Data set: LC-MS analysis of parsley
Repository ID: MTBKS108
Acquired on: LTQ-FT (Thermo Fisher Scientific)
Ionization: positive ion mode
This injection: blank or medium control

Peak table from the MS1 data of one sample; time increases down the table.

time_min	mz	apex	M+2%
103.35	510.437	2.2e4	-
103.35	394.934	2.2e4	-
103.35	460.755	1.7e4	-
103.35	425.313	1.6e4	-
103.38	501.376	2.9e4	-
103.42	691.123	4.5e4	-
103.42	1105.768	2.3e4	-
103.42	921.482	1.8e4	-
103.42	356.316	1.7e4	-
103.45	789.848	2.8e4	-
103.48	457.350	5.4e4	-
103.48	892.658	3.0e4	-
103.48	480.426	2.0e4	-
103.52	502.640	3.1e4	-
103.52	452.395	2.6e4	-
103.52	614.294	2.2e4	-
103.52	480.813	1.7e4	-
103.55	481.134	3.1e4	-
103.55	436.400	1.7e4	-
103.59	691.096	5.1e4	-
103.59	848.632	4.9e4	-
103.59	502.618	3.0e4	-
103.59	394.915	2.0e4	-
103.62	658.468	2.7e4	-
103.62	310.310	1.8e4	-
103.62	466.410	1.7e4	-
103.65	691.108	4.7e4	-
103.65	614.302	3.5e4	-
103.65	552.874	3.4e4	-
103.65	394.923	2.1e4	-
103.65	368.595	1.9e4	-
103.65	552.867	1.7e4	-
103.69	502.625	3.7e4	-
103.69	271.188	1.9e4	-
103.69	853.588	1.8e4	-
103.72	517.718	4.7e4	-
103.72	552.913	3.9e4	-
103.72	675.751	3.0e4	-
103.72	483.723	2.2e4	-
103.72	644.592	2.0e4	-
